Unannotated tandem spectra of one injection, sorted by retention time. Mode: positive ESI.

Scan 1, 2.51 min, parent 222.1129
strong (>30%): 176.1072 204.1022 222.1129
medium (5-30%): 147.0681 161.0838
weak (<5%): 133.0650 148.0757 163.0751 204.1379

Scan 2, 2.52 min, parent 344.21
strong (>30%): 143.0720 144.0753 174.0858 192.0963 299.1536
medium (5-30%): 130.0686 131.0718 145.0786 148.0790 149.0826 150.0853 175.0888 193.0998 309.0974

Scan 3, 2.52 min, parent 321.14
strong (>30%): 303.1407 321.1403
weak (<5%): 138.0552 169.1223 186.0764 259.1452 275.1012 275.1377 289.1191 303.0996

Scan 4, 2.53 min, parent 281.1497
strong (>30%): 281.1503
medium (5-30%): 245.1288 263.1395
weak (<5%): 87.0443 122.0712 123.0793 165.0786 193.0983 195.1137 219.1502 235.1095 235.1438 263.1059 264.1238

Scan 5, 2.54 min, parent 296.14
strong (>30%): 141.0652 142.0686 143.0719
medium (5-30%): 128.0618 129.0651 130.0685 140.0618 146.0723 147.0757 148.0791 172.0793 173.0825 190.0895 191.0928

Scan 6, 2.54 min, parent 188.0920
strong (>30%): 142.0865 146.0814
medium (5-30%): 96.0445 100.0394 100.0758 102.0915 114.0551 128.0707 142.0501 170.0814 188.0920
weak (<5%): 125.0963 146.0604

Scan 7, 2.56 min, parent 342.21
strong (>30%): 142.0686 143.0719 173.0826 191.0930 297.1468
medium (5-30%): 130.0686 141.0651 144.0753 147.0754 148.0791 172.0793 174.0860 190.0896 192.0964

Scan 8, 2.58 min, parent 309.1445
strong (>30%): 291.1343 309.1451
medium (5-30%): 247.1454 263.1394 273.1250 291.0971 292.1192
weak (<5%): 124.0761 245.1278 246.1131 248.1283 259.1077 263.1017 277.1190

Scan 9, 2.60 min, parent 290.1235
strong (>30%): 138.0551
medium (5-30%): 96.0445 98.0602 126.0551 144.0657 168.0657 186.0763
weak (<5%): 84.0446

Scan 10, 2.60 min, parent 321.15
strong (>30%): 303.1414
medium (5-30%): 138.0551

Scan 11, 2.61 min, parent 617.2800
strong (>30%): 319.1293 320.1324 321.1360
medium (5-30%): 318.1253 322.1391
weak (<5%): 323.1423

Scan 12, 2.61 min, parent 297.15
strong (>30%): 142.0686 143.0719
medium (5-30%): 129.0651 130.0685 131.0719 141.0652 144.0752 147.0757 148.0791 149.0825 172.0791 173.0825 174.0858 191.0930

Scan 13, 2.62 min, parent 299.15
strong (>30%): 143.0719 144.0753
medium (5-30%): 100.0579 102.0736 130.0686 131.0719 145.0786 148.0791 149.0825 150.0858 174.0859 175.0892 192.0964 193.0998

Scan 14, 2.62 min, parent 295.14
strong (>30%): 140.0618 141.0652 142.0686
medium (5-30%): 128.0618 129.0650 143.0719 146.0724 147.0755 171.0758 172.0790 189.0868 190.0894 277.1197 277.1555

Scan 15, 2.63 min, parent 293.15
strong (>30%): 293.1507
medium (5-30%): 138.0551 139.0585 140.0618 141.0649 144.0657 157.0863 216.1232 247.1452 275.1393
weak (<5%): 125.0602 126.0551 168.0662 275.1026

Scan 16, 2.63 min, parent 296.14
strong (>30%): 141.0652 142.0686 143.0720
medium (5-30%): 129.0651 130.0685 140.0618 146.0724 147.0757 148.0790 172.0792 173.0827 190.0894 191.0932 278.1031

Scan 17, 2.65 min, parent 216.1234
strong (>30%): 125.0599 139.0756 157.0862
medium (5-30%): 86.0602 87.0806 97.0649 98.0601 100.0759 111.0804 124.0759 128.0708 142.0865 156.1020 216.1225

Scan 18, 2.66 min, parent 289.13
strong (>30%): 289.1258
medium (5-30%): 227.1259 229.1050
weak (<5%): 111.0441 271.1135 271.1428

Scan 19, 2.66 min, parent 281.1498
strong (>30%): 281.1506
medium (5-30%): 123.0792 245.1309 263.1394 264.1230
weak (<5%): 87.0443 122.0714 124.0760 147.0921 165.1032 218.1177 235.1464 249.1231 263.1039

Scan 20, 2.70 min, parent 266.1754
strong (>30%): 266.1763
medium (5-30%): 248.1289
weak (<5%): 178.0872 202.1226 206.0821 220.0971 220.1327 221.1303 230.1020 234.0754 234.1139 248.0898 249.1249 252.0870

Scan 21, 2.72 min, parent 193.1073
strong (>30%): 99.0442
medium (5-30%): 87.0442 117.0548
weak (<5%): 89.0598 161.0812

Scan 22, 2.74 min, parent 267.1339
strong (>30%): 99.0442 143.0705 267.1335
medium (5-30%): 89.0598 133.0861 231.1246 249.1239
weak (<5%): 187.0969

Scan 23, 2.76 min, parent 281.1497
strong (>30%): 281.1498
medium (5-30%): 147.0918 165.1025 263.1389
weak (<5%): 87.0444 131.0340 218.1181 231.1146 235.1111 235.1454 245.1282 249.1236 263.1032 264.1213

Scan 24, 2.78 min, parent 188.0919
strong (>30%): 114.0551 128.0707 146.0813 156.0657
medium (5-30%): 86.0602 96.0445 142.0864 188.0922
weak (<5%): 82.0289 129.0547 142.0500 170.0815

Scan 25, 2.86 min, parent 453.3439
strong (>30%): 100.1121 227.1757
medium (5-30%): 209.1651

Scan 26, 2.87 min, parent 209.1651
strong (>30%): 100.1122 209.1651
medium (5-30%): 82.0654 83.0858 110.0602 127.0868 139.0865 164.1072 192.1021
weak (<5%): 84.0808 111.0439 139.0757 163.0754 181.0859

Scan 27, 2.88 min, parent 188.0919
strong (>30%): 114.0552 128.0709 146.0814 156.0657
medium (5-30%): 86.0602 96.0445 114.0916 127.0770 128.0803 142.0961 143.0994 171.0943 188.0932
weak (<5%): 129.0546

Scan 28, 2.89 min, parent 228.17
strong (>30%): 100.1121 101.1154 210.1684
weak (<5%): 83.0857 84.0890

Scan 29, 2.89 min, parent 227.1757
strong (>30%): 100.1121 209.1651 227.1756
weak (<5%): 83.0857

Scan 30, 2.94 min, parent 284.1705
strong (>30%): 99.0442
medium (5-30%): 89.0598 117.0547 161.0811 249.1335 267.1441

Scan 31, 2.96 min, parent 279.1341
strong (>30%): 261.1245 279.1345
medium (5-30%): 95.0493 149.0237 229.0975 247.1086
weak (<5%): 97.0648 187.0881 217.1349 233.1286 234.1127 235.1428 243.1148 262.1075

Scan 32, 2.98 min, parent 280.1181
strong (>30%): 248.0920 280.1179
medium (5-30%): 189.0786 202.0863 262.1054
weak (<5%): 141.0913 174.0919 188.0708 216.1021 220.0979 230.0812 234.1116 262.1805

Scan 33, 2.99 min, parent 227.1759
strong (>30%): 100.1122 209.1653 227.1758
weak (<5%): 83.0858

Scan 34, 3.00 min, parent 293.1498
strong (>30%): 293.1505
medium (5-30%): 275.1393
weak (<5%): 127.0503 162.0922 165.0919 215.1181 247.1064 247.1476 248.1289 249.1604 257.1285 261.1246 275.1045 276.1237

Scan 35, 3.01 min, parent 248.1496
strong (>30%): 88.0759 106.0864 216.1235
medium (5-30%): 83.0494 104.0708 111.0442 115.0754 129.0550 143.0708 155.0708 187.0969 198.1123
weak (<5%): 230.1166 230.1378

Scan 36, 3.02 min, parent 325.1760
strong (>30%): 136.0759 153.1025 278.1388 325.1798
medium (5-30%): 108.0809 124.0760 155.0705 173.0968 190.1231 218.1179 250.1439 307.1292 307.1665 308.1148

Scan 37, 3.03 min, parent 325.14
strong (>30%): 136.0759 153.1025 278.1389 325.1393
medium (5-30%): 108.0809 124.0758 155.0706 173.0961 218.1181 250.1440 293.1132 307.1282 307.1658 308.1136

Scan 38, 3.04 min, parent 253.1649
strong (>30%): 89.0599 133.0862
medium (5-30%): 103.0755 151.0968 235.1455
weak (<5%): 87.0443 147.1020

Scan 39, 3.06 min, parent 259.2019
strong (>30%): 100.1122 259.2021
medium (5-30%): 111.0442 117.1387 209.1652 227.1757
weak (<5%): 83.0858 115.0755 210.1490

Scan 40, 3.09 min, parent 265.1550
strong (>30%): 247.1445 265.1545
medium (5-30%): 219.1500
weak (<5%): 122.0713 123.0796 124.0761 126.0916 142.0864 229.1347 233.0935 237.1715 247.1109

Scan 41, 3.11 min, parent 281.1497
strong (>30%): 263.1393 281.1503
medium (5-30%): 189.1035 249.1333 263.1071 264.1231
weak (<5%): 87.0442 99.0442 124.0758 175.0755 203.1205 218.1184 231.1136 235.1473

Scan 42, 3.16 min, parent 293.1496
strong (>30%): 293.1505
medium (5-30%): 99.0442 143.0706 147.0917 261.1235 275.1032 275.1393
weak (<5%): 124.0757 187.1123 206.1040 231.1507 247.1469 248.1278 276.1236

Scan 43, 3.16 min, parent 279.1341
strong (>30%): 147.0919 279.1347
medium (5-30%): 261.1245
weak (<5%): 149.0234

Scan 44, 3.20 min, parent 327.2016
strong (>30%): 89.0599 133.0861
medium (5-30%): 177.1124 327.2019

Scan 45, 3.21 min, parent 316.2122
strong (>30%): 102.0915 316.2152
medium (5-30%): 81.0701 123.1170
weak (<5%): 84.0811 115.0391 128.1072

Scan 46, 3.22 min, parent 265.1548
strong (>30%): 229.1341 265.1554
medium (5-30%): 247.1077 247.1445
weak (<5%): 150.0917 176.1070 179.1186 201.1410 214.1101 219.1170 220.0962 224.0487 233.1282 248.0926

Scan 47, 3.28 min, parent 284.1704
strong (>30%): 117.0548
medium (5-30%): 89.0599 133.0861 161.0811 267.1441

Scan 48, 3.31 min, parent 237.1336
strong (>30%): 99.0441
medium (5-30%): 87.0442 89.0598 117.0547 131.0704 205.1074
weak (<5%): 133.0860

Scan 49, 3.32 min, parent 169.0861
strong (>30%): 109.0650 111.0442 123.0806 151.0756 169.0867
medium (5-30%): 79.0544 81.0701 83.0493 95.0493 95.0856 107.0854 109.0284 141.0547 141.0917

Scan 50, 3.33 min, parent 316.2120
strong (>30%): 102.0914 316.2125
medium (5-30%): 81.0701 123.1169
weak (<5%): 84.0810 115.0390 128.1071

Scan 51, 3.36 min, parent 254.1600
strong (>30%): 99.0441
medium (5-30%): 87.0442 89.0598 117.0547 131.0704 133.0860 205.1073 237.1334

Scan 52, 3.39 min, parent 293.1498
strong (>30%): 275.1393 293.1499
medium (5-30%): 229.1355 247.1452 276.1231
weak (<5%): 138.0552 138.0916 150.0915 233.1298 257.1299 258.1126 261.1238

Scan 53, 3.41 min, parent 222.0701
strong (>30%): 204.0593
medium (5-30%): 151.0327 177.0483 194.0750 204.1389 222.0705
weak (<5%): 176.0281

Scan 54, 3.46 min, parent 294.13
strong (>30%): 276.1226 294.1334
medium (5-30%): 230.1179 248.1280 258.1114 262.1057
weak (<5%): 138.1281

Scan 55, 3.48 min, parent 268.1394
strong (>30%): 87.0443 99.0442 117.0548 131.0705
medium (5-30%): 89.0599 103.0392 103.0755 133.0861 161.0813 173.0812 175.0968 191.0918 219.1233 223.1550

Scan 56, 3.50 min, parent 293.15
strong (>30%): 275.1392 293.1499
medium (5-30%): 247.1451 261.1235
weak (<5%): 85.0286 124.0757 127.0393 229.1375 233.1284 248.1285 249.1601 257.1302 276.1219

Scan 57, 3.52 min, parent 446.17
strong (>30%): 87.0443 305.1013 319.1186 329.1030 333.0966 347.1125 347.1511 351.1069 365.1239 375.1061 383.1358 393.1154 393.1576 411.1270

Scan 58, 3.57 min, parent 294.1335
strong (>30%): 276.1229 294.1335
medium (5-30%): 230.1179 248.1280
weak (<5%): 258.1129

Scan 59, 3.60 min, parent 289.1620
strong (>30%): 289.1617
medium (5-30%): 257.1287 271.1092
weak (<5%): 229.1348

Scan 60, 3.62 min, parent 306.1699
strong (>30%): 306.1685
medium (5-30%): 96.0809 228.1386 256.1335 274.1443 288.1598
weak (<5%): 119.0858 205.0859 214.0864 260.1650 262.1802 271.1187 274.0356 288.1254

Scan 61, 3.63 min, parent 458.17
strong (>30%): 271.0976 287.1295 331.1187 345.0981 359.1139 359.1511 363.1078 377.1216 387.1044 405.1141 405.1590 423.1248 441.1376 458.1685

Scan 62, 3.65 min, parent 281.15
strong (>30%): 89.0599 113.0598 133.0861 143.0704 281.1511
medium (5-30%): 87.0442 96.0809 99.0441 124.0758 127.0755 208.1333 231.1236 249.1247 263.1433

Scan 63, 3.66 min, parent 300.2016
strong (>30%): 87.0442
medium (5-30%): 131.0704 219.1230 237.1335

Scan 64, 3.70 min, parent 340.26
strong (>30%): 209.1651 322.2491 340.2598
medium (5-30%): 96.0808 113.1074 114.0915 226.1917 227.1757

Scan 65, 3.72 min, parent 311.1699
strong (>30%): 117.0548
medium (5-30%): 89.0599 133.0861
weak (<5%): 161.0814 293.1472

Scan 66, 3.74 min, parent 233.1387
strong (>30%): 89.0599 127.0755 133.0861
medium (5-30%): 83.0494 233.1394
weak (<5%): 101.0598

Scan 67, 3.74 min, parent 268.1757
strong (>30%): 89.0599 127.0755 133.0861 233.1387
medium (5-30%): 101.0599
weak (<5%): 250.1078

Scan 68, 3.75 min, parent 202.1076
strong (>30%): 142.0865 160.0972 170.0814
medium (5-30%): 96.0445 100.0394 100.0758 114.0551 128.0707 142.0501 156.0656 202.1078
weak (<5%): 167.1068

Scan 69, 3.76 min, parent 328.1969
strong (>30%): 117.0547
medium (5-30%): 87.0443 89.0599 133.0861 161.0811 177.1124 311.1703

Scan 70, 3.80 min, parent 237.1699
strong (>30%): 103.0755
medium (5-30%): 99.0442 117.0912 153.0549 161.1175 205.1343
weak (<5%): 101.0600 160.0685 179.1284 191.1055

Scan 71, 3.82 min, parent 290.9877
strong (>30%): 164.0835
medium (5-30%): 103.0544 104.0622 131.0493 132.0572 133.0650 149.0599 163.0756
weak (<5%): 121.0649 273.1222 290.9883

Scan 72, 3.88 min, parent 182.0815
strong (>30%): 122.0602 136.0759 154.0865 182.0814
medium (5-30%): 94.0653 108.0809 164.0708
weak (<5%): 93.0700 126.0915 140.0707 164.1067

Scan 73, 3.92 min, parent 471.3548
strong (>30%): 471.3547
medium (5-30%): 100.1122 209.1653 210.1492 228.1593 453.3439
weak (<5%): 111.0443 114.0917 128.0709 182.1543 227.1761 245.1866 337.2129 343.3087

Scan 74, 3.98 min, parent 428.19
strong (>30%): 301.1071 329.1021 329.1359 347.1133 347.1490 365.1220 375.1035 375.1480 393.1130 393.1653 411.1226
medium (5-30%): 227.1072 315.1233 319.1187

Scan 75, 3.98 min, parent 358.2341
strong (>30%): 182.1178 214.1441 309.1807
medium (5-30%): 83.0858 87.0442 100.0394 100.1121 115.0391 210.1491 231.1707 323.1128 326.2074 341.2075 358.2357

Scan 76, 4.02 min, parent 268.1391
strong (>30%): 101.0599 117.0547
medium (5-30%): 89.0599 127.0755 133.0861 219.1231 233.1386
weak (<5%): 113.0599 251.1124

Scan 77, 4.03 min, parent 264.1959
strong (>30%): 264.1960
medium (5-30%): 98.0966 107.0856 121.1013 124.1123 149.0963 167.1069
weak (<5%): 93.0700 123.1169 220.2063 232.0602 232.1478 246.1115 246.1865

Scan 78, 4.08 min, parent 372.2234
strong (>30%): 89.0599 117.0548
medium (5-30%): 133.0861 161.0811 177.1124 355.1969
weak (<5%): 87.0443

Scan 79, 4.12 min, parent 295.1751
strong (>30%): 89.0599 127.0756 133.0862
medium (5-30%): 83.0494 101.0600 177.1126 277.1661
weak (<5%): 97.0651 161.0963 189.0913 203.1059 231.1001 263.1396 277.1134

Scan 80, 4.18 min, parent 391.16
strong (>30%): 333.1523 391.1568
medium (5-30%): 149.0236
weak (<5%): 81.0699 93.0702 95.0493 109.0650 123.0809 185.0965 217.1055 345.1389 359.1626 373.1280 373.1727

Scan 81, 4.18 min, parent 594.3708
strong (>30%): 89.0599 133.0861
medium (5-30%): 87.0442 101.0599 145.0859 177.1126 577.3409
weak (<5%): 99.0442 131.0702 189.1128 239.1493 283.1750

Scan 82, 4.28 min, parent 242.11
strong (>30%): 166.0710 210.0801 242.1062
medium (5-30%): 137.0726 138.0759 167.0743 183.0700 184.0731 193.0535
weak (<5%): 110.0616 192.0694

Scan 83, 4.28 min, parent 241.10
strong (>30%): 209.0768 241.1031
medium (5-30%): 136.0692 137.0725 165.0676 166.0709 183.0699 192.0501
weak (<5%): 109.0583 181.0861 182.0668 191.0665

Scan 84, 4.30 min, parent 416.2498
strong (>30%): 89.0599 117.0547
medium (5-30%): 133.0861 161.0811 177.1124 399.2227
weak (<5%): 87.0442

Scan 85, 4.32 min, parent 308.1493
strong (>30%): 290.1388 308.1494
medium (5-30%): 230.1179 258.1126 262.1440 276.1227

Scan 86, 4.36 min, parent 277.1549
strong (>30%): 127.0755 232.1336 277.1547
medium (5-30%): 129.0524 147.1172 161.1326 190.1229 204.1388 259.1440
weak (<5%): 83.0494 121.0650 130.0864 189.1280 245.1291

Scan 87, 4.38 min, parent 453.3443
strong (>30%): 114.0915 209.1652 322.2491 435.3337 453.3442
medium (5-30%): 96.0809 113.1075 226.1918 228.1597 340.2602
weak (<5%): 208.1811 227.1759 321.2651 339.2761

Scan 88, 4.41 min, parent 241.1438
strong (>30%): 101.0235 223.1333 241.1436
medium (5-30%): 85.0286 107.0856 109.0650 121.0650 121.1014 123.1170 135.0807 139.1122 165.0913 167.0706 181.0873

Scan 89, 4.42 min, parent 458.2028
strong (>30%): 327.1229 331.1181 345.0968 359.1158 359.1518 363.1074 377.1186 377.1637 395.1311 405.1168 405.1609 423.1285 423.1785 441.1284

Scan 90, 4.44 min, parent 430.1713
strong (>30%): 103.0391 117.0548
medium (5-30%): 87.0443 103.0755 147.0653 161.0812
weak (<5%): 89.0598 127.0755 133.0862 395.1317

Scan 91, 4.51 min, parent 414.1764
strong (>30%): 99.0441 287.1283 305.1385 315.1224 333.1334 351.1447 361.1284 361.1662 379.1395 379.1855 397.1495
medium (5-30%): 301.1075 319.1186 347.1132

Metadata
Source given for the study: environmental samples
Instrument: Q Exactive
Study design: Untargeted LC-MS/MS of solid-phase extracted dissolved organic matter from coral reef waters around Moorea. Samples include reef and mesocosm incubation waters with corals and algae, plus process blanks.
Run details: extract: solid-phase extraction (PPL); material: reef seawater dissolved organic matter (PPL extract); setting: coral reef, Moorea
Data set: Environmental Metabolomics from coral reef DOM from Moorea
